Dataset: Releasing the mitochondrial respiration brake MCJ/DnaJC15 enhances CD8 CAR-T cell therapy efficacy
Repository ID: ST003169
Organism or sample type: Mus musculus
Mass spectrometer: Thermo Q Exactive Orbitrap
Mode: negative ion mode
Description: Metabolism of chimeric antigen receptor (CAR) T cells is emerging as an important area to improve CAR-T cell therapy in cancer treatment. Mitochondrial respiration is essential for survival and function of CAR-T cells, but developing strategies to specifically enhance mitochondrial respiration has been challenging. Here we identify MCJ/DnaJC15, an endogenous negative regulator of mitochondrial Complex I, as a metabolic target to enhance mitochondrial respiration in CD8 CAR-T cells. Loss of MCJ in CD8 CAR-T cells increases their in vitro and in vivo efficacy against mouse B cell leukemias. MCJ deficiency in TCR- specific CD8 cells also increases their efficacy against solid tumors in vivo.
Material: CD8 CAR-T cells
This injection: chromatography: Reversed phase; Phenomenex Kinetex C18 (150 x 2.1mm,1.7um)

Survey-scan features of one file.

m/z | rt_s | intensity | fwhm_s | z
349.024 | 40 | 1.3e5 | 2 | -
718.831 | 41 | 5.8e5 | 2 | -
652.840 | 41 | 5.3e5 | 2 | -
645.016 | 41 | 5.2e5 | 2 | -
638.824 | 41 | 5.1e5 | 2 | -
704.815 | 41 | 3.8e5 | 3 | -
387.082 | 41 | 3.7e5 | 2 | -
702.975 | 41 | 3.7e5 | 2 | -
516.827 | 41 | 3.5e5 | 2 | -
706.812 | 41 | 3.3e5 | 2 | -
649.003 | 41 | 3.1e5 | 1 | -
540.909 | 41 | 3.0e5 | 3 | -
513.028 | 41 | 2.7e5 | 2 | -
644.808 | 41 | 2.6e5 | 1 | -
448.839 | 41 | 2.5e5 | 3 | -
692.946 | 41 | 2.5e5 | 2 | -
770.962 | 41 | 2.3e5 | 2 | -
795.006 | 41 | 2.1e5 | 2 | -
450.836 | 41 | 2.0e5 | 2 | -
324.890 | 41 | 2.0e5 | 2 | -
652.801 | 41 | 2.0e5 | 2 | -
462.855 | 41 | 1.9e5 | 1 | -
312.864 | 41 | 1.9e5 | 2 | -
586.811 | 41 | 1.9e5 | 2 | -
676.885 | 41 | 1.8e5 | 2 | -
600.827 | 41 | 1.7e5 | 2 | -
404.935 | 41 | 1.7e5 | 3 | -
784.977 | 41 | 1.5e5 | 1 | -
552.928 | 41 | 1.3e5 | 2 | -
802.833 | 41 | 1.0e5 | 2 | -
714.844 | 41 | 6.1e5 | 2 | 1
455.069 | 41 | 4.9e5 | 2 | -
390.880 | 41 | 4.8e5 | 3 | -
674.887 | 41 | 4.6e5 | 3 | -
322.893 | 41 | 4.6e5 | 3 | -
659.032 | 41 | 4.6e5 | 2 | -
591.044 | 41 | 4.5e5 | 2 | -
472.883 | 41 | 3.8e5 | 3 | -
713.003 | 41 | 3.6e5 | 2 | -
742.875 | 41 | 3.3e5 | 2 | -
788.815 | 41 | 3.1e5 | 2 | -
630.944 | 41 | 2.9e5 | 3 | -
141.017 | 41 | 2.8e5 | 2 | -
608.897 | 41 | 2.8e5 | 2 | -
584.814 | 41 | 2.7e5 | 2 | -
762.851 | 41 | 2.7e5 | 2 | -
772.802 | 41 | 2.6e5 | 1 | -
404.896 | 41 | 2.5e5 | 2 | -
683.842 | 41 | 2.3e5 | 2 | -
474.881 | 41 | 2.1e5 | 2 | -
716.990 | 41 | 2.1e5 | 2 | -
120.032 | 41 | 2.1e5 | 12 | -
426.982 | 41 | 2.0e5 | 2 | -
666.817 | 41 | 1.9e5 | 2 | -
734.845 | 41 | 1.7e5 | 2 | -
157.012 | 41 | 1.6e5 | 3 | -
392.878 | 41 | 1.5e5 | 2 | -
878.849 | 41 | 1.5e5 | 2 | -
821.811 | 41 | 1.3e5 | 2 | -
209.004 | 41 | 1.2e5 | 2 | -
668.814 | 41 | 1.2e5 | 2 | -
608.859 | 41 | 6.0e5 | 2 | -
594.843 | 41 | 5.2e5 | 3 | -
684.916 | 41 | 5.1e5 | 3 | -
796.847 | 41 | 5.0e5 | 2 | -
727.019 | 41 | 3.3e5 | 2 | -
460.865 | 41 | 2.4e5 | 2 | -
864.835 | 41 | 2.4e5 | 2 | -
610.856 | 41 | 2.3e5 | 2 | -
782.831 | 41 | 2.3e5 | 2 | -
744.834 | 41 | 2.2e5 | 2 | -
820.891 | 41 | 2.2e5 | 3 | -
810.862 | 41 | 2.2e5 | 2 | -
780.991 | 41 | 2.2e5 | 2 | -
698.932 | 41 | 2.1e5 | 1 | -
774.800 | 41 | 2.1e5 | 1 | -
699.881 | 41 | 2.0e5 | 1 | -
734.804 | 41 | 1.9e5 | 1 | -
308.923 | 41 | 1.8e5 | 2 | -
336.909 | 41 | 1.7e5 | 3 | -
658.878 | 41 | 1.6e5 | 1 | -
554.887 | 41 | 1.6e5 | 2 | -
154.062 | 41 | 1.5e5 | 2 | -
154.996 | 41 | 1.5e5 | 3 | -
671.904 | 41 | 1.4e5 | 2 | -
762.773 | 41 | 1.3e5 | 2 | -
766.920 | 41 | 1.2e5 | 2 | -
540.871 | 41 | 5.7e5 | 2 | -
156.975 | 41 | 4.3e5 | 4 | -
250.965 | 41 | 3.7e5 | 3 | -
676.846 | 41 | 3.3e5 | 2 | -
752.903 | 41 | 3.3e5 | 3 | -
443.897 | 41 | 2.9e5 | 3 | -
496.928 | 41 | 2.9e5 | 2 | -
494.970 | 41 | 2.8e5 | 2 | -
694.864 | 41 | 2.8e5 | 2 | -
596.840 | 41 | 2.7e5 | 2 | -
562.957 | 41 | 2.5e5 | 2 | -
450.907 | 41 | 2.5e5 | 2 | -
542.868 | 41 | 2.0e5 | 2 | -
733.874 | 41 | 1.9e5 | 2 | -
724.844 | 41 | 1.9e5 | 1 | -
254.906 | 41 | 1.6e5 | 2 | -
616.846 | 41 | 1.5e5 | 3 | -
695.845 | 41 | 1.5e5 | 2 | -
844.852 | 41 | 1.4e5 | 2 | -
767.866 | 41 | 1.3e5 | 1 | -
724.872 | 42 | 4.2e5 | 2 | -
686.875 | 42 | 4.0e5 | 3 | -
632.903 | 42 | 3.1e5 | 2 | -
564.916 | 42 | 3.0e5 | 2 | -
528.852 | 42 | 2.6e5 | 3 | -
730.818 | 42 | 2.4e5 | 2 | -
382.920 | 42 | 2.3e5 | 2 | -
105.017 | 42 | 2.2e5 | 3 | -
812.820 | 42 | 1.8e5 | 2 | -
387.114 | 42 | 1.7e5 | 4 | -
428.940 | 42 | 1.7e5 | 2 | -
622.874 | 42 | 1.6e5 | 2 | -
66.991 | 42 | 1.4e5 | 2 | -
777.846 | 42 | 1.4e5 | 1 | -
65.433 | 42 | 1.3e5 | 2 | -
552.858 | 42 | 1.2e5 | 2 | -
738.888 | 42 | 5.6e5 | 2 | -
264.934 | 42 | 5.5e5 | 3 | -
346.937 | 42 | 4.3e5 | 3 | -
662.830 | 42 | 3.3e5 | 2 | -
263.979 | 42 | 3.2e5 | 3 | -
806.876 | 42 | 2.7e5 | 2 | -
792.860 | 42 | 2.0e5 | 2 | -
874.863 | 42 | 1.9e5 | 1 | -
720.789 | 42 | 1.7e5 | 2 | -
114.056 | 42 | 1.3e5 | 2 | -
776.865 | 42 | 1.3e5 | 2 | -
113.981 | 42 | 1.2e5 | 1 | -
406.893 | 42 | 1.2e5 | 1 | -
266.088 | 42 | 1.2e5 | 2 | -
672.859 | 42 | 3.9e5 | 2 | -
626.875 | 42 | 2.6e5 | 3 | -
740.847 | 42 | 2.3e5 | 2 | -
572.903 | 42 | 2.1e5 | 3 | -
536.930 | 42 | 1.7e5 | 2 | -
708.878 | 42 | 1.7e5 | 2 | -
822.849 | 42 | 1.6e5 | 2 | -
700.891 | 42 | 1.5e5 | 2 | -
278.924 | 42 | 1.4e5 | 4 | -
581.029 | 42 | 1.4e5 | 2 | -
513.041 | 42 | 1.3e5 | 2 | -
182.043 | 42 | 1.2e5 | 2 | -
76.988 | 42 | 8.4e4 | 2 | -
416.883 | 42 | 8.2e4 | 1 | -
558.887 | 43 | 3.4e5 | 3 | -
377.067 | 43 | 2.1e5 | 3 | -
640.890 | 43 | 1.9e5 | 2 | -
278.950 | 43 | 1.9e5 | 2 | -
438.943 | 43 | 1.7e5 | 2 | -
506.874 | 43 | 1.3e5 | 1 | -
492.915 | 43 | 1.1e5 | 2 | -
808.832 | 43 | 1.0e5 | 1 | -
642.848 | 43 | 9.9e4 | 1 | -
372.914 | 43 | 8.4e4 | 1 | -
128.960 | 43 | 4.5e5 | 2 | -
490.900 | 43 | 3.7e5 | 2 | -
356.940 | 43 | 3.5e5 | 2 | -
424.928 | 43 | 3.0e5 | 2 | -
220.966 | 43 | 2.9e5 | 3 | -
422.912 | 43 | 2.3e5 | 2 | -
309.079 | 43 | 2.2e5 | 2 | -
445.054 | 43 | 1.7e5 | 2 | -
370.956 | 43 | 1.5e5 | 2 | -
504.915 | 43 | 1.3e5 | 2 | -
484.871 | 43 | 1.1e5 | 2 | -
508.926 | 43 | 9.4e4 | 1 | -
69.009 | 43 | 8.5e4 | 2 | -
416.895 | 43 | 8.4e4 | 2 | -
566.874 | 43 | 8.2e4 | 2 | -
99.020 | 43 | 8.1e4 | 1 | -
126.905 | 43 | 8.0e4 | 1 | -
484.882 | 43 | 6.6e4 | 1 | -
222.098 | 43 | 5.6e4 | 1 | -
241.092 | 43 | 5.0e5 | 3 | -
84.991 | 43 | 3.7e5 | 4 | -
426.924 | 43 | 1.8e5 | 2 | -
494.911 | 43 | 1.7e5 | 2 | -
302.969 | 43 | 1.6e5 | 2 | -
574.861 | 43 | 1.2e5 | 1 | -
178.957 | 43 | 9.9e4 | 2 | -
426.022 | 43 | 9.6e4 | 1 | -
134.047 | 43 | 9.5e4 | 2 | -
290.949 | 43 | 9.4e4 | 1 | -
85.004 | 43 | 9.3e4 | 3 | -
262.919 | 43 | 9.0e4 | 1 | -
129.976 | 43 | 5.0e5 | 2 | -
505.989 | 43 | 3.8e5 | 1 | -
527.970 | 43 | 1.7e5 | 1 | -
184.059 | 43 | 1.5e5 | 1 | -
72.993 | 43 | 1.2e5 | 3 | -
131.083 | 43 | 1.1e5 | 2 | -
155.991 | 43 | 1.0e5 | 2 | -
117.056 | 43 | 5.5e4 | 1 | -
392.934 | 44 | 5.3e5 | 1 | -
146.966 | 44 | 4.0e5 | 1 | -
460.922 | 44 | 3.3e5 | 1 | -
446.906 | 44 | 2.9e5 | 1 | -
362.941 | 44 | 1.9e5 | 1 | -
514.894 | 44 | 1.8e5 | 1 | -
116.072 | 44 | 1.7e5 | 4 | -
386.917 | 44 | 5.5e5 | 1 | -
130.984 | 44 | 4.7e5 | 1 | -
372.902 | 44 | 4.3e5 | 1 | -
240.982 | 44 | 3.7e5 | 1 | -
440.889 | 44 | 3.1e5 | 1 | -
218.946 | 44 | 1.5e5 | 2 | -
112.052 | 44 | 1.4e5 | 1 | -
108.989 | 44 | 5.7e5 | 1 | -
202.987 | 44 | 5.6e5 | 1 | -
302.952 | 44 | 5.1e5 | 1 | -
204.944 | 44 | 4.9e5 | 1 | -
178.949 | 44 | 4.8e5 | 1 | -
160.939 | 44 | 4.1e5 | 2 | -
102.934 | 44 | 3.7e5 | 2 | -
148.919 | 44 | 3.5e5 | 1 | -
256.955 | 44 | 3.3e5 | 2 | -
323.885 | 44 | 2.9e5 | 1 | -
193.927 | 44 | 2.6e5 | 2 | -
160.954 | 44 | 2.5e5 | 1 | -
102.949 | 44 | 2.5e5 | 1 | -
226.947 | 44 | 2.0e5 | 1 | -
189.932 | 44 | 2.0e5 | 1 | -
148.939 | 44 | 1.9e5 | 2 | -
229.960 | 44 | 1.7e5 | 4 | -
238.997 | 44 | 1.7e5 | 1 | -
208.940 | 44 | 1.7e5 | 2 | -
130.940 | 44 | 1.6e5 | 2 | -
104.929 | 44 | 1.5e5 | 2 | -
448.888 | 44 | 1.4e5 | 1 | -
408.908 | 44 | 1.2e5 | 2 | -
144.999 | 44 | 9.9e4 | 1 | -
162.955 | 44 | 9.4e4 | 2 | -
261.914 | 44 | 7.5e4 | 1 | -
320.933 | 44 | 4.7e5 | 1 | -
222.985 | 44 | 4.2e5 | 1 | -
380.913 | 44 | 3.4e5 | 2 | -
124.984 | 44 | 3.2e5 | 2 | -
136.863 | 44 | 3.1e5 | 1 | -
147.988 | 44 | 3.1e5 | 3 | -
334.949 | 44 | 2.3e5 | 2 | -
352.918 | 44 | 2.3e5 | 2 | -
414.888 | 44 | 2.2e5 | 2 | -
382.904 | 44 | 2.2e5 | 1 | -
175.983 | 44 | 1.9e5 | 4 | -
284.932 | 44 | 1.8e5 | 2 | -
338.916 | 44 | 1.6e5 | 4 | -
478.871 | 44 | 1.6e5 | 1 | -
416.901 | 44 | 1.5e5 | 3 | -
238.966 | 44 | 1.5e5 | 2 | -
270.971 | 44 | 1.4e5 | 4 | -
163.953 | 44 | 1.1e5 | 1 | -
292.938 | 44 | 1.1e5 | 1 | -
221.988 | 44 | 8.6e4 | 2 | -
113.036 | 44 | 7.1e4 | 3 | -
368.914 | 45 | 5.4e5 | 2 | -
209.005 | 45 | 3.0e5 | 3 | -
360.888 | 45 | 2.8e5 | 3 | -
426.903 | 45 | 2.7e5 | 2 | -
260.945 | 45 | 2.5e5 | 3 | -
292.965 | 45 | 2.2e5 | 4 | -
250.984 | 45 | 2.2e5 | 2 | -
244.942 | 45 | 2.1e5 | 2 | -
368.951 | 45 | 2.0e5 | 2 | -
195.968 | 45 | 1.8e5 | 3 | -
322.918 | 45 | 1.7e5 | 3 | -
398.910 | 45 | 1.5e5 | 2 | -
398.861 | 45 | 1.5e5 | 3 | -
382.866 | 45 | 1.4e5 | 2 | -
310.921 | 45 | 1.4e5 | 3 | -
240.923 | 45 | 1.4e5 | 1 | -
294.923 | 45 | 1.3e5 | 3 | -
468.887 | 45 | 1.3e5 | 2 | -
280.945 | 45 | 1.3e5 | 1 | -
118.993 | 45 | 1.2e5 | 2 | -
268.953 | 45 | 1.0e5 | 4 | -
286.930 | 45 | 1.0e5 | 3 | -
268.918 | 45 | 8.8e4 | 2 | -
366.924 | 45 | 5.7e5 | 3 | -
294.957 | 45 | 5.6e5 | 2 | -
280.941 | 45 | 5.0e5 | 2 | -
382.930 | 45 | 5.0e5 | 2 | -
488.873 | 45 | 4.7e5 | 2 | -
348.913 | 45 | 4.5e5 | 3 | -
334.939 | 45 | 4.3e5 | 3 | -
272.937 | 45 | 3.8e5 | 3 | -
330.898 | 45 | 3.4e5 | 3 | -
300.932 | 45 | 3.0e5 | 2 | -
380.939 | 45 | 2.6e5 | 1 | -
90.998 | 45 | 2.5e5 | 3 | -
250.908 | 45 | 2.4e5 | 2 | -
208.946 | 45 | 2.3e5 | 3 | -
217.989 | 45 | 1.8e5 | 3 | -
446.867 | 45 | 1.8e5 | 2 | -
310.963 | 45 | 1.8e5 | 3 | -
184.971 | 45 | 1.7e5 | 3 | -
408.934 | 45 | 1.6e5 | 3 | -
462.905 | 45 | 1.5e5 | 1 | -
502.857 | 45 | 1.5e5 | 3 | -
450.876 | 45 | 1.5e5 | 1 | -
470.905 | 45 | 1.4e5 | 2 | -
344.913 | 45 | 1.3e5 | 3 | -
250.955 | 45 | 9.5e4 | 4 | -
422.923 | 45 | 8.7e4 | 2 | -
388.906 | 45 | 8.7e4 | 2 | -
400.899 | 45 | 6.2e5 | 2 | -
162.983 | 45 | 5.9e5 | 3 | -
296.947 | 45 | 5.8e5 | 2 | -
176.962 | 45 | 5.4e5 | 4 | -
148.967 | 45 | 5.2e5 | 4 | -
376.908 | 45 | 4.4e5 | 3 | -
528.916 | 45 | 4.2e5 | 2 | -
324.942 | 45 | 3.8e5 | 2 | -
121.009 | 45 | 3.7e5 | 3 | -
78.998 | 45 | 3.6e5 | 3 | -
354.926 | 45 | 3.4e5 | 2 | -
338.958 | 45 | 3.3e5 | 3 | -
317.462 | 45 | 2.9e5 | 2 | -
94.993 | 45 | 2.9e5 | 3 | -
202.941 | 45 | 2.8e5 | 3 | -
348.955 | 45 | 2.8e5 | 3 | -
239.960 | 45 | 2.2e5 | 3 | -
225.981 | 45 | 2.0e5 | 3 | -
235.004 | 45 | 2.0e5 | 3 | -
226.974 | 45 | 1.9e5 | 3 | -
356.892 | 45 | 1.9e5 | 2 | -
384.922 | 45 | 1.8e5 | 2 | -
327.935 | 45 | 1.8e5 | 2 | -
376.926 | 45 | 1.4e5 | 2 | -
484.884 | 45 | 1.4e5 | 2 | -
536.911 | 45 | 1.3e5 | 3 | -
571.930 | 45 | 1.3e5 | 2 | -
426.932 | 45 | 1.2e5 | 2 | -
314.948 | 45 | 1.2e5 | 2 | -
264.963 | 45 | 1.2e5 | 2 | -
296.921 | 45 | 1.2e5 | 3 | -
120.989 | 45 | 1.1e5 | 2 | -
436.887 | 45 | 1.1e5 | 2 | -
686.854 | 45 | 1.1e5 | 2 | -
302.968 | 45 | 1.1e5 | 2 | -
136.962 | 45 | 6.8e4 | 2 | -
454.898 | 45 | 4.7e5 | 3 | -
442.910 | 45 | 4.2e5 | 2 | -
412.917 | 45 | 3.6e5 | 2 | -
140.954 | 45 | 2.7e5 | 3 | -
208.973 | 45 | 2.7e5 | 2 | -
414.914 | 45 | 2.5e5 | 2 | -
271.945 | 45 | 2.3e5 | 2 | -
266.988 | 45 | 2.1e5 | 3 | -
410.883 | 45 | 2.0e5 | 2 | -
606.888 | 45 | 1.9e5 | 2 | -
480.916 | 45 | 1.5e5 | 3 | -
264.936 | 45 | 1.5e5 | 2 | -
396.946 | 45 | 1.4e5 | 2 | -
320.918 | 45 | 1.2e5 | 2 | -
440.911 | 45 | 1.2e5 | 2 | -
255.233 | 45 | 1.1e5 | 4 | -
201.071 | 45 | 9.2e4 | 3 | -
446.931 | 46 | 5.1e5 | 3 | -
456.889 | 46 | 3.5e5 | 2 | -
588.895 | 46 | 2.9e5 | 2 | -
630.906 | 46 | 2.2e5 | 3 | -
652.893 | 46 | 2.1e5 | 3 | -
358.957 | 46 | 1.8e5 | 2 | -
165.999 | 46 | 1.7e5 | 3 | -
446.889 | 46 | 1.6e5 | 2 | -
272.946 | 46 | 1.5e5 | 3 | -
430.898 | 46 | 9.3e4 | 2 | -
418.936 | 46 | 9.1e4 | 2 | -
358.893 | 46 | 6.2e5 | 3 | -
450.926 | 46 | 3.9e5 | 2 | -
404.921 | 46 | 3.8e5 | 3 | -
207.976 | 46 | 3.2e5 | 3 | -
280.926 | 46 | 3.2e5 | 3 | -
272.914 | 46 | 2.6e5 | 3 | -
345.897 | 46 | 2.5e5 | 1 | -
358.915 | 46 | 2.4e5 | 2 | -
386.952 | 46 | 2.2e5 | 2 | -
328.897 | 46 | 1.9e5 | 3 | -
584.906 | 46 | 1.9e5 | 2 | -
654.869 | 46 | 1.7e5 | 2 | -
740.868 | 46 | 1.7e5 | 2 | -
580.869 | 46 | 1.6e5 | 2 | -
598.880 | 46 | 1.6e5 | 1 | -
147.959 | 46 | 1.5e5 | 9 | -
398.887 | 46 | 1.4e5 | 3 | -
108.997 | 46 | 1.3e5 | 2 | -
658.901 | 46 | 1.3e5 | 2 | -
222.962 | 46 | 1.2e5 | 2 | -
412.887 | 46 | 1.1e5 | 2 | -
175.978 | 46 | 1.1e5 | 3 | -
208.963 | 46 | 1.1e5 | 3 | -
330.962 | 46 | 1.1e5 | 2 | -
482.893 | 46 | 1.0e5 | 1 | -
